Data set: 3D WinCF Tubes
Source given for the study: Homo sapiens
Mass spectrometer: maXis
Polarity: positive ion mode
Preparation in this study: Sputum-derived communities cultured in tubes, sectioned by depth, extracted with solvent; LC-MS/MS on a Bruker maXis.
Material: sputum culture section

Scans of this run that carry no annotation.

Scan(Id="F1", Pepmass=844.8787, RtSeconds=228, data={843.3768: 100.0, 843.1456: 26.9, 842.8853: 13.9, 840.1091: 12.0, 839.3916: 15.3, 839.1670: 20.3, 808.0037: 13.3, 765.7572: 13.7, 735.8018: 13.1, 674.7014: 14.1, 649.2278: 14.5, 646.5360: 13.7, 630.6376: 14.9, 606.2626: 12.4, 446.3170: 14.9, 367.1610: 11.4, 229.0408: 12.7, 173.0904: 13.3})

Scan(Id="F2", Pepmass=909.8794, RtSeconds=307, data={786.2295: 64.6, 744.3632: 79.2, 680.0828: 71.9, 665.1017: 68.8, 664.7686: 64.6, 631.6621: 63.5, 564.6225: 71.9, 561.1703: 67.7, 512.9503: 64.6, 383.1272: 100.0, 382.9638: 66.7, 365.9018: 67.7, 267.0939: 71.9, 227.0778: 65.6, 175.0350: 69.8, 136.0095: 64.6, 129.0983: 64.6, 125.8663: 65.6})

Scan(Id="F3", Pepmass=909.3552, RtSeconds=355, data={867.3457: 9.4, 499.1619: 38.9, 497.3757: 9.0, 497.1410: 9.7, 496.1566: 9.4, 495.1530: 9.2, 494.3300: 6.8, 492.1233: 10.2, 491.2855: 9.1, 491.1223: 18.7, 471.1617: 10.1, 461.2177: 8.4, 439.2039: 7.0, 438.1967: 68.1, 437.2742: 9.0, 437.1933: 100.0, 184.0704: 7.0, 104.0993: 7.7})

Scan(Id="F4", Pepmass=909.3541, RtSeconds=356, data={844.1094: 7.1, 791.4377: 6.2, 622.0660: 6.0, 499.1638: 14.1, 498.1517: 6.6, 496.2413: 6.2, 495.1540: 20.9, 492.8640: 7.5, 491.1368: 10.6, 439.1948: 16.4, 438.1955: 24.3, 437.1906: 100.0, 429.1251: 5.8, 417.2096: 7.6, 315.0057: 8.4, 283.0121: 5.8, 276.0198: 5.6, 241.0289: 5.5})

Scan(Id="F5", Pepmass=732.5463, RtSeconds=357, data={656.1693: 13.7, 544.3123: 14.9, 504.9489: 14.2, 496.3779: 15.5, 491.1128: 13.5, 437.1912: 44.1, 416.9979: 15.1, 317.7419: 13.7, 265.2415: 15.7, 236.1771: 13.3, 185.0765: 14.0, 184.1084: 14.2, 184.0719: 100.0, 175.1299: 14.0, 132.1012: 14.2, 117.0880: 27.7, 115.0771: 17.3, 97.1037: 13.3})

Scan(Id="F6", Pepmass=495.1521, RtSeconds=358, data={464.3943: 10.7, 440.2021: 13.9, 438.2008: 26.3, 437.2958: 14.5, 437.2667: 16.0, 437.1930: 100.0, 371.0676: 10.1, 331.2083: 12.8, 324.2451: 10.3, 312.2137: 14.5, 303.1136: 12.0, 286.8503: 9.9, 246.1413: 15.2, 222.9237: 10.5, 217.0126: 14.3, 184.0694: 22.5, 163.0129: 12.2, 84.0776: 13.0})

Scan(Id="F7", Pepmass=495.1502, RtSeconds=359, data={454.1706: 9.7, 438.2044: 8.7, 437.1908: 100.0, 396.9410: 9.2, 375.1879: 9.4, 361.2127: 9.4, 351.1363: 8.9, 336.9491: 12.1, 314.2721: 9.2, 290.1594: 11.1, 259.0654: 9.2, 206.9045: 9.5, 184.0744: 19.9, 166.0677: 10.7, 125.0690: 9.7, 114.0368: 9.0, 104.0728: 9.0, 86.0947: 13.8})

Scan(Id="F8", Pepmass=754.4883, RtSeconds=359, data={751.3037: 8.3, 705.0497: 6.8, 625.6056: 7.2, 615.0700: 6.6, 583.4380: 6.5, 483.2595: 8.7, 439.1917: 14.4, 438.1963: 39.0, 437.2878: 6.7, 437.1924: 100.0, 382.3449: 9.1, 342.1210: 6.5, 340.2851: 7.0, 227.1104: 6.8, 184.0729: 12.3, 165.9781: 6.7, 136.0047: 6.7, 119.0821: 9.4})

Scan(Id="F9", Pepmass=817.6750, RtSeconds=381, data={713.0215: 8.8, 698.9144: 10.8, 669.3527: 9.4, 633.5683: 16.2, 629.5400: 9.2, 587.3197: 10.4, 542.3160: 10.1, 466.2302: 11.9, 438.2030: 9.2, 437.2216: 9.7, 324.2097: 9.6, 314.2793: 8.8, 193.0840: 13.2, 186.0748: 20.0, 184.1114: 9.6, 184.0709: 100.0, 117.1163: 12.1, 83.9484: 12.4})

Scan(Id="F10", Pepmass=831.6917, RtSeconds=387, data={806.0667: 11.5, 791.0294: 10.4, 783.5777: 10.2, 561.7254: 11.2, 551.4948: 11.5, 516.7836: 12.3, 498.2536: 17.0, 485.2150: 11.0, 476.2758: 11.7, 468.1162: 10.4, 418.0829: 11.0, 313.3179: 10.0, 263.2448: 10.8, 256.9741: 10.4, 241.0164: 15.1, 217.1359: 12.1, 184.0742: 100.0, 154.9331: 11.7})

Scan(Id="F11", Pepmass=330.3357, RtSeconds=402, data={330.3358: 100.0, 313.3320: 7.4, 312.3268: 12.8, 288.3170: 7.4, 286.3062: 8.6, 267.2300: 8.3, 184.0723: 10.3, 154.9975: 11.3, 148.0944: 15.1, 134.9704: 8.6, 131.0001: 10.3, 129.1004: 10.6, 127.0084: 7.6, 109.1007: 9.4, 107.0609: 10.1, 106.0800: 9.2, 102.0909: 11.5, 99.0389: 7.0})

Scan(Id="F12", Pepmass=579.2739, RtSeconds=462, data={579.2746: 100.0, 577.5238: 7.2, 577.4904: 7.8, 577.0796: 7.6, 576.3969: 7.4, 561.2695: 11.6, 479.3306: 6.9, 438.3911: 8.7, 392.2857: 7.8, 299.2125: 7.3, 250.2441: 7.3, 247.1313: 7.7, 228.1032: 7.3, 184.9891: 8.3, 183.7798: 9.3, 140.0661: 9.1, 119.0800: 8.6, 110.0537: 7.8})

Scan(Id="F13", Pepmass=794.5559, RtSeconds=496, data={792.5679: 10.4, 655.5644: 18.4, 654.5530: 15.8, 653.5333: 10.2, 651.5298: 27.8, 636.5129: 9.0, 635.5182: 16.5, 617.5170: 18.4, 606.5563: 15.2, 605.5477: 18.8, 536.4855: 10.8, 535.4355: 33.3, 495.4037: 17.5, 422.2720: 10.2, 342.3141: 9.3, 316.1677: 10.0, 185.0756: 17.7, 184.0717: 100.0})

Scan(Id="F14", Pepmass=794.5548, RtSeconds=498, data={736.5615: 10.1, 658.4411: 13.2, 654.5555: 11.0, 653.5445: 12.0, 651.5378: 21.4, 636.5354: 10.1, 618.5123: 12.2, 617.5161: 25.1, 606.5461: 9.1, 605.5516: 17.6, 535.4377: 21.4, 495.4043: 24.0, 385.2803: 9.1, 338.2719: 12.9, 277.2159: 11.4, 185.0751: 10.2, 184.0723: 100.0, 146.9784: 9.7})

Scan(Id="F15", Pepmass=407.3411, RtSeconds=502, data={407.3404: 100.0, 333.1433: 3.9, 264.2643: 10.1, 196.0954: 3.3, 195.1862: 3.8, 195.1224: 3.3, 195.0878: 3.2, 185.0701: 6.2, 184.0714: 18.3, 182.0829: 8.6, 182.0484: 3.2, 181.0817: 3.2, 176.1348: 3.5, 160.0345: 3.1, 124.9976: 5.2, 106.1312: 4.1, 102.0768: 3.3, 86.0931: 4.8})

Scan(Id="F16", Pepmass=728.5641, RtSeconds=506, data={725.5451: 4.5, 666.4852: 5.3, 659.2950: 9.9, 638.3234: 4.7, 637.3094: 7.2, 589.5690: 5.2, 585.5220: 4.6, 582.2418: 5.5, 544.5139: 8.2, 542.4978: 5.2, 339.2932: 14.8, 337.2715: 12.4, 185.0755: 4.2, 184.0720: 100.0, 146.9863: 4.4, 146.9359: 4.5, 129.0532: 4.9, 105.1078: 4.1})

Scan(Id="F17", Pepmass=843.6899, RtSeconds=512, data={783.5707: 10.8, 782.5639: 11.3, 780.5784: 6.7, 723.5033: 4.6, 686.7758: 5.0, 662.6635: 4.5, 661.7018: 4.6, 661.6211: 8.3, 659.5931: 6.3, 589.4656: 4.7, 467.3470: 4.7, 208.0070: 4.7, 186.0717: 4.5, 185.0740: 5.2, 184.0720: 100.0, 146.9754: 6.0, 124.9990: 7.6, 86.1003: 4.4})

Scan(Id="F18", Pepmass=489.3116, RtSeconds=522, data={489.3112: 100.0, 470.3044: 12.7, 463.3808: 8.4, 442.3138: 10.9, 395.1141: 8.0, 383.2908: 7.2, 375.2810: 11.7, 298.1856: 12.7, 292.2598: 7.0, 267.0810: 9.9, 247.1785: 9.6, 212.1214: 9.6, 202.0441: 9.9, 200.0548: 6.8, 157.0985: 11.5, 121.0602: 8.6, 113.1091: 14.0, 109.0988: 10.9})

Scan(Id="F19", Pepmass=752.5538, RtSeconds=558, data={748.5934: 11.7, 695.4888: 12.1, 694.5193: 16.8, 666.4871: 12.8, 613.5590: 13.5, 613.4883: 10.8, 611.5377: 10.9, 608.5635: 12.3, 573.4818: 14.9, 571.4672: 12.4, 551.5015: 11.3, 392.2874: 12.1, 361.2698: 24.0, 186.0788: 12.5, 185.0715: 25.8, 184.0724: 100.0, 147.0033: 12.0, 146.9789: 16.6})

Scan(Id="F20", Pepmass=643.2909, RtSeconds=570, data={643.2895: 100.0, 622.3094: 4.5, 612.0377: 4.7, 603.2471: 5.3, 567.2643: 9.2, 511.1935: 6.2, 510.1756: 6.2, 375.1678: 4.6, 335.1798: 7.6, 287.2348: 5.6, 285.2036: 4.5, 280.1204: 4.4, 279.2195: 4.5, 214.1702: 4.6, 199.1499: 5.1, 173.1507: 4.9, 165.0627: 5.2, 123.0785: 4.8})

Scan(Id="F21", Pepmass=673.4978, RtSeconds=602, data={673.5027: 100.0, 671.4833: 36.1, 670.6119: 9.6, 593.5122: 8.0, 532.4644: 10.0, 391.2452: 8.9, 335.2236: 20.6, 302.0803: 8.0, 273.2002: 8.3, 252.2671: 10.4, 239.1501: 8.3, 215.1633: 14.2, 171.0930: 7.8, 157.1186: 15.9, 146.9767: 11.1, 119.0823: 8.6, 107.0857: 9.4, 99.0766: 8.5})

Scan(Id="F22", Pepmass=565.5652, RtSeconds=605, data={563.5295: 9.3, 542.2659: 9.1, 427.4062: 10.9, 426.4076: 10.2, 425.3961: 41.2, 346.3669: 11.3, 327.3381: 10.4, 311.3110: 27.8, 310.3090: 100.0, 299.3045: 20.6, 283.2833: 16.8, 282.2790: 72.2, 281.2957: 33.5, 265.1711: 10.1, 251.2234: 9.6, 193.2169: 10.4, 171.1374: 10.9, 161.0952: 12.9})

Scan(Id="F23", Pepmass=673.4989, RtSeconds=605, data={673.4979: 100.0, 671.6030: 14.3, 671.4828: 28.3, 617.5130: 13.8, 585.5385: 24.3, 551.5214: 13.6, 383.2052: 15.2, 339.2867: 20.5, 336.2277: 20.5, 314.2798: 13.3, 292.2904: 14.5, 251.2045: 14.8, 189.1600: 13.8, 158.1292: 14.3, 157.1220: 25.0, 109.0967: 15.0, 87.0437: 22.4, 85.1054: 14.1})

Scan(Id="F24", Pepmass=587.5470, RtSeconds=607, data={587.5470: 100.0, 585.6003: 5.1, 549.4922: 4.9, 545.3662: 7.3, 525.3831: 5.4, 462.2902: 5.2, 459.3841: 5.4, 458.2898: 5.2, 441.3132: 7.2, 313.2735: 8.3, 283.2614: 5.1, 176.9908: 5.9, 167.0352: 5.1, 139.1080: 7.0, 125.0981: 5.9, 123.1161: 5.4, 117.0863: 5.4, 107.0836: 4.7})

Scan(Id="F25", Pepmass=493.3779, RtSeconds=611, data={493.3779: 9.1, 454.3345: 11.3, 452.3367: 13.6, 451.3345: 38.5, 434.3256: 27.9, 433.3197: 51.8, 432.8274: 9.8, 421.2273: 9.0, 407.3405: 10.6, 406.3287: 53.5, 405.3262: 100.0, 365.1652: 13.4, 354.3478: 10.4, 309.1663: 9.2, 309.1013: 25.6, 270.3134: 10.1, 200.8678: 10.4, 124.0841: 8.8})

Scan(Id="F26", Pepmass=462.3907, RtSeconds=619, data={462.3891: 100.0, 460.4497: 11.1, 459.3845: 11.1, 459.3078: 10.1, 446.4354: 7.7, 444.0739: 8.4, 421.3437: 22.1, 420.8236: 6.7, 420.3431: 44.5, 375.3428: 14.4, 299.1201: 9.6, 280.1073: 9.9, 240.1474: 14.9, 208.1191: 15.6, 194.1160: 8.7, 177.9867: 11.8, 124.9915: 10.3, 121.0581: 13.2})

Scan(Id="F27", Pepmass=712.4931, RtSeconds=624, data={712.4928: 18.4, 669.4423: 16.6, 575.5091: 21.9, 571.4791: 20.3, 549.4893: 21.0, 536.4928: 29.9, 520.5071: 15.3, 518.4959: 53.5, 506.4881: 20.8, 439.3449: 14.4, 296.2564: 14.6, 288.2097: 17.5, 264.2668: 100.0, 252.2682: 36.5, 237.2248: 14.4, 166.0144: 14.2, 137.0084: 15.0, 95.1026: 15.0})

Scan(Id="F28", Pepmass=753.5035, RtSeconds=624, data={751.5158: 16.7, 750.5317: 18.4, 749.6232: 14.6, 749.5253: 15.2, 614.5564: 20.1, 611.5463: 22.0, 416.2893: 14.6, 392.2937: 29.2, 361.2765: 22.2, 297.2632: 15.9, 229.1376: 26.6, 203.1291: 15.6, 184.0717: 100.0, 157.1176: 16.1, 135.1094: 15.4, 133.0859: 14.8, 124.0842: 15.2, 101.0675: 46.1})

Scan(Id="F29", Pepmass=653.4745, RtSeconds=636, data={653.4768: 100.0, 651.5250: 15.0, 650.4929: 23.9, 589.4798: 10.8, 577.5682: 12.4, 528.5463: 10.7, 522.4447: 10.7, 507.3166: 10.7, 505.4021: 11.0, 383.3224: 13.6, 370.3113: 11.8, 317.2509: 11.4, 298.3096: 10.8, 219.2418: 15.0, 173.1302: 12.6, 133.0786: 14.2, 125.0916: 11.6, 123.1317: 12.6})

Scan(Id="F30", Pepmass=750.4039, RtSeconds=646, data={748.4983: 28.3, 712.3652: 23.0, 711.3818: 27.0, 710.3860: 44.9, 709.3813: 100.0, 706.4835: 15.4, 607.5684: 21.7, 606.5486: 26.3, 605.5431: 38.3, 361.2672: 18.7, 353.2369: 16.1, 314.2688: 14.5, 267.2627: 22.1, 247.1063: 14.7, 201.1635: 14.1, 195.0058: 14.3, 184.0701: 62.9, 79.0496: 18.9})

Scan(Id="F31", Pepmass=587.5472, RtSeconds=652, data={587.5480: 100.0, 585.6192: 13.4, 569.7292: 8.6, 544.4514: 8.8, 541.4869: 7.6, 527.3611: 9.6, 377.3469: 7.6, 369.3005: 6.8, 347.1950: 8.2, 335.2578: 6.8, 315.8737: 7.4, 313.2668: 6.9, 312.2909: 7.7, 295.1956: 8.0, 261.2184: 7.6, 184.8914: 9.1, 125.0889: 8.8, 120.0885: 8.0})

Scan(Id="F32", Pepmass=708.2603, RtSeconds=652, data={708.2579: 7.1, 670.2275: 16.3, 670.1799: 4.7, 669.2333: 32.8, 668.2360: 28.9, 667.2330: 100.0, 666.5671: 5.8, 658.4320: 5.8, 653.2087: 5.8, 652.2050: 6.2, 623.1514: 5.1, 551.3004: 4.7, 315.0511: 5.4, 313.2823: 4.6, 285.1792: 5.2, 239.2357: 4.6, 184.0722: 25.3, 149.0102: 5.5})

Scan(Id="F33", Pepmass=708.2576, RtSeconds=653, data={706.5291: 12.5, 670.2235: 13.7, 669.4630: 11.2, 669.2296: 53.1, 668.2383: 22.0, 667.3079: 11.1, 667.2324: 100.0, 651.2108: 11.1, 588.5200: 12.0, 310.1964: 9.8, 240.0598: 9.2, 221.1636: 10.5, 186.0729: 10.5, 185.0726: 21.2, 184.0694: 42.0, 173.0191: 9.2, 164.0023: 16.6, 127.0482: 10.2})

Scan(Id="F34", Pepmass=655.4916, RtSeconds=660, data={655.4965: 100.0, 651.8778: 10.7, 633.1894: 9.9, 605.5515: 11.1, 588.5240: 15.5, 497.5953: 10.5, 463.3398: 11.5, 423.3734: 15.7, 375.2532: 11.5, 339.2896: 20.6, 261.2279: 13.4, 209.0788: 14.6, 207.1717: 11.5, 175.1452: 14.6, 158.9633: 14.0, 145.1084: 12.0, 136.1121: 10.9, 109.0992: 12.6})

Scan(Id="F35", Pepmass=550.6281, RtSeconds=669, data={550.6304: 100.0, 547.3979: 18.0, 545.3952: 17.5, 522.0582: 11.8, 513.3985: 14.2, 310.2124: 14.5, 305.8027: 11.8, 301.1658: 12.6, 300.3522: 14.0, 288.9289: 13.3, 280.2663: 14.2, 264.2591: 11.8, 230.9798: 14.9, 209.0753: 15.6, 186.1267: 12.8, 150.1047: 14.2, 149.0204: 15.9, 140.0334: 14.2})

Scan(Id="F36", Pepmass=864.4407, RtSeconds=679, data={864.4417: 100.0, 862.6328: 8.0, 862.2571: 7.3, 810.6139: 9.6, 808.5726: 7.5, 796.5409: 11.0, 558.8621: 8.0, 429.2541: 25.5, 415.1996: 12.1, 365.1389: 7.5, 284.1547: 7.7, 177.1633: 7.8, 176.0590: 7.4, 146.9796: 7.1, 145.0838: 9.8, 120.0870: 9.2, 119.0841: 14.8, 117.0652: 8.4})

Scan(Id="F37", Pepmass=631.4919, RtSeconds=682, data={631.4919: 100.0, 629.5358: 12.1, 588.5977: 13.1, 585.5323: 9.5, 500.4575: 9.0, 391.3496: 10.0, 389.1544: 9.2, 384.3422: 9.7, 378.2752: 9.0, 375.2617: 14.1, 373.2466: 9.0, 357.1935: 8.8, 349.3438: 10.0, 343.0009: 8.8, 303.2355: 11.1, 263.2387: 9.7, 137.1316: 8.8, 101.0572: 9.7})

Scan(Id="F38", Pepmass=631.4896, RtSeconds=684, data={631.4910: 100.0, 629.4759: 16.4, 629.3810: 7.4, 540.5450: 7.4, 360.1147: 7.6, 356.1535: 8.1, 321.2389: 11.6, 317.2133: 7.0, 283.2632: 7.8, 277.2102: 7.5, 268.2908: 7.8, 245.2196: 7.6, 189.1763: 7.7, 185.8906: 6.8, 180.9345: 7.6, 175.1260: 6.8, 135.8867: 8.7, 123.1227: 6.9})

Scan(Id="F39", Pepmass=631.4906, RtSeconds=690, data={631.4894: 100.0, 629.4545: 8.4, 586.4560: 13.5, 585.5279: 11.8, 560.4686: 9.4, 530.3771: 8.9, 429.2694: 9.9, 335.2587: 8.4, 320.2210: 9.8, 319.2256: 14.6, 318.2245: 9.1, 301.0205: 12.2, 293.1982: 8.4, 266.8372: 8.5, 153.0929: 8.5, 142.0043: 11.1, 141.1245: 9.1, 91.0484: 8.9})

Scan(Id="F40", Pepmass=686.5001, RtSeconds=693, data={684.5728: 12.6, 647.6136: 12.2, 530.3740: 15.7, 475.0970: 11.1, 385.2584: 11.1, 317.2148: 19.0, 265.2550: 13.4, 249.0068: 11.5, 224.1486: 13.4, 201.1523: 12.2, 199.1387: 18.6, 184.2167: 17.7, 169.1045: 15.9, 133.0284: 11.5, 102.0729: 30.9, 101.0669: 100.0, 97.0686: 11.5, 80.9467: 13.2})

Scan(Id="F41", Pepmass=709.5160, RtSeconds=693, data={707.4559: 17.2, 705.5944: 13.9, 617.6173: 15.4, 586.4534: 19.8, 583.9335: 17.7, 576.4906: 33.7, 551.3249: 16.5, 541.4557: 14.9, 495.2767: 16.7, 319.2893: 16.5, 314.2725: 16.0, 294.3226: 13.9, 242.1444: 15.2, 232.9474: 20.5, 191.1527: 14.2, 124.0831: 100.0, 123.0891: 25.1, 83.0782: 17.7})

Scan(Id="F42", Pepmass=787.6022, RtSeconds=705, data={787.6078: 8.5, 747.4718: 6.4, 649.4963: 6.1, 605.5615: 7.0, 600.5060: 6.1, 532.3804: 5.4, 350.3243: 6.9, 189.0992: 5.6, 186.0690: 5.2, 185.0740: 17.9, 184.0712: 100.0, 148.9834: 5.1, 148.0362: 5.2, 148.0096: 5.1, 124.9939: 5.5, 124.0903: 5.4, 111.0903: 6.1, 86.0918: 6.4})

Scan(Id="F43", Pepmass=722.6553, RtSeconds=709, data={722.6543: 75.0, 719.4774: 50.0, 666.4751: 63.8, 605.5511: 73.0, 578.5151: 52.6, 542.4877: 46.7, 523.5892: 42.1, 478.8435: 45.4, 469.2758: 81.6, 361.2737: 44.7, 313.2668: 73.7, 287.2651: 42.1, 285.2410: 100.0, 257.2082: 54.6, 229.1451: 42.8, 195.1447: 49.3, 184.0723: 87.5, 81.0666: 42.8})

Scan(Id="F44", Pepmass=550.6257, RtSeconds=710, data={550.6284: 100.0, 548.6818: 11.3, 548.4351: 11.7, 547.2811: 11.0, 534.5583: 10.6, 502.5319: 17.0, 467.2313: 12.4, 464.3911: 10.8, 464.2798: 10.1, 459.3884: 12.9, 281.3461: 14.5, 264.2684: 13.8, 203.0996: 14.5, 193.0094: 13.1, 153.0930: 12.6, 119.0953: 11.3, 117.9591: 16.3, 114.0858: 15.4})

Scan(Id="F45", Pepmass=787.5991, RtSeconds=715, data={785.6221: 6.0, 784.6671: 6.1, 783.5861: 4.7, 647.5024: 5.5, 626.5466: 7.9, 572.5524: 5.2, 484.3707: 4.7, 341.2984: 4.7, 325.2165: 5.3, 290.6951: 4.7, 214.1673: 5.2, 185.0745: 10.9, 184.0715: 100.0, 164.0067: 11.0, 146.9768: 10.5, 136.1162: 4.7, 130.0827: 4.6, 87.9884: 4.7})

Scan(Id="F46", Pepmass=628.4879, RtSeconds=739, data={575.5008: 3.2, 562.5117: 16.9, 561.5064: 17.3, 560.5007: 100.0, 337.2673: 4.8, 329.2946: 3.3, 313.9873: 3.0, 240.2336: 3.1, 163.1504: 3.7, 157.1185: 3.4})

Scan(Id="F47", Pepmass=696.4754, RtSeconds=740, data={694.6262: 14.5, 645.5317: 5.7, 625.4877: 6.5, 564.7835: 5.2, 563.7164: 4.7, 562.5060: 23.1, 561.5033: 41.7, 560.5025: 100.0, 560.2669: 5.4, 552.5302: 4.9, 546.9560: 5.2, 545.4229: 5.5, 335.8342: 5.1, 309.2834: 5.3, 303.2737: 4.5, 161.1381: 5.5, 160.1706: 7.6, 102.0630: 5.8})

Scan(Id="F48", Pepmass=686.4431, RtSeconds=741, data={684.5903: 11.2, 683.5402: 8.8, 589.1430: 7.9, 561.5080: 35.7, 560.6183: 7.5, 560.5023: 100.0, 517.4129: 7.3, 487.1663: 8.5, 426.3589: 9.4, 336.3566: 13.6, 318.2108: 7.9, 266.1690: 11.8, 223.1440: 7.9, 217.1714: 8.4, 200.2260: 7.9, 147.0557: 8.1, 133.0840: 7.5, 101.0673: 11.7})

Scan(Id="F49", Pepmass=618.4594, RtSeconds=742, data={615.5725: 17.7, 565.9029: 13.9, 562.4941: 16.0, 561.5011: 31.6, 561.3187: 13.4, 560.4990: 100.0, 559.9556: 12.2, 375.0457: 14.8, 347.8255: 14.4, 338.3410: 11.7, 328.0185: 12.0, 327.0040: 12.0, 312.8960: 12.0, 266.9995: 12.9, 264.2673: 14.1, 199.2200: 15.8, 178.0077: 14.1, 82.9398: 14.6})

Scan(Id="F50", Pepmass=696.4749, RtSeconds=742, data={694.6200: 16.4, 692.5388: 6.8, 633.5226: 5.7, 631.4518: 7.1, 630.6000: 6.0, 562.5079: 16.8, 561.5042: 45.7, 560.5011: 100.0, 560.1014: 6.2, 386.0428: 6.2, 330.1858: 6.8, 286.1677: 8.1, 276.2114: 6.3, 193.0979: 6.0, 170.1219: 7.3, 160.0521: 5.9, 102.0628: 9.3, 87.0418: 8.7})

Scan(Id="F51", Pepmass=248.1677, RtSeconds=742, data={232.1076: 10.1, 188.1686: 14.0, 188.0732: 12.2, 187.0876: 13.1, 186.0477: 12.9, 182.1101: 11.7, 165.1144: 12.4, 149.0760: 13.6, 148.0826: 14.9, 145.0718: 10.6, 136.0558: 12.2, 125.0882: 19.8, 124.0830: 100.0, 111.0885: 15.9, 107.0573: 15.6, 105.0672: 9.4, 91.0521: 13.8, 83.0583: 18.4})

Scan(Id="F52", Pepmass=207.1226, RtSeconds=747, data={166.1295: 10.4, 165.1055: 13.7, 161.0926: 5.8, 151.0664: 19.3, 150.0850: 7.5, 150.0638: 100.0, 149.0882: 8.1, 148.0923: 12.0, 148.0754: 5.0, 147.0925: 6.6, 143.0676: 11.4, 131.0594: 14.9, 125.0758: 11.6, 123.0763: 11.6, 118.0671: 10.4, 109.0343: 12.8, 94.0277: 11.4})

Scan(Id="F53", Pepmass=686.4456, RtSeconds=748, data={684.5794: 15.8, 683.6489: 11.5, 621.4222: 10.7, 561.5037: 23.7, 560.4983: 100.0, 428.7632: 10.7, 398.0116: 10.3, 370.3527: 14.6, 335.3569: 11.1, 328.2203: 10.5, 317.2041: 10.7, 311.2913: 10.7, 243.9419: 11.3, 196.1151: 13.2, 164.0046: 11.3, 132.0535: 10.9, 88.0443: 15.0, 87.0381: 12.1})

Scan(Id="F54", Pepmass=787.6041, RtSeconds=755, data={787.5954: 15.8, 785.5942: 6.5, 784.5826: 8.1, 783.7095: 4.9, 783.5652: 7.6, 724.4952: 6.4, 649.4971: 5.1, 627.5184: 4.4, 600.5183: 7.6, 560.4913: 6.3, 253.8801: 4.5, 198.9706: 4.9, 185.0758: 8.9, 184.0721: 100.0, 155.1784: 4.9, 146.9785: 5.6, 125.0825: 5.3, 124.0860: 4.4})

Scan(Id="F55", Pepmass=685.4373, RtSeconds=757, data={685.4365: 100.0, 683.5900: 9.6, 683.5159: 8.1, 682.6794: 8.0, 620.5245: 7.4, 619.5723: 7.9, 619.5240: 8.8, 618.5110: 10.5, 617.5081: 12.0, 560.5022: 40.3, 552.3382: 8.5, 543.5596: 7.7, 509.4687: 8.6, 496.2645: 8.4, 239.1663: 8.7, 176.0643: 7.3, 175.1318: 7.2, 101.0655: 7.7})

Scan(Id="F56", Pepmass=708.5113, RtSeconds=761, data={708.5095: 10.7, 704.6613: 13.2, 687.5223: 11.4, 664.4578: 86.0, 663.4526: 83.5, 609.3927: 20.7, 608.3964: 24.3, 607.3922: 100.0, 591.5031: 12.0, 553.3277: 10.9, 552.3279: 30.0, 551.3295: 94.6, 496.2673: 25.4, 495.2639: 70.0, 439.2261: 9.8, 439.1975: 15.2, 387.1889: 10.1, 184.0724: 21.1})

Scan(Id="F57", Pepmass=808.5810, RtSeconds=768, data={808.5838: 71.2, 806.5789: 20.5, 751.5204: 17.4, 749.5125: 36.4, 747.4833: 25.9, 626.5311: 17.9, 625.5214: 18.1, 623.5034: 21.2, 601.5088: 18.5, 184.0730: 100.0, 150.0992: 23.9, 148.0858: 24.8, 147.0960: 16.5, 146.9780: 68.3, 144.1102: 28.6, 144.0759: 43.5, 143.0811: 34.2, 85.0371: 27.7})

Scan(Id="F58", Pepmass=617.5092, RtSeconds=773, data={617.5124: 21.8, 615.5783: 100.0, 586.5539: 9.5, 530.7040: 9.5, 492.2374: 10.3, 410.9760: 10.5, 403.1155: 9.9, 349.2022: 10.9, 327.1980: 10.3, 307.2464: 10.1, 293.2048: 10.5, 255.1673: 12.3, 250.1875: 11.3, 248.1416: 12.1, 216.9250: 12.1, 136.0859: 15.1, 117.0862: 10.5, 87.0399: 11.5})
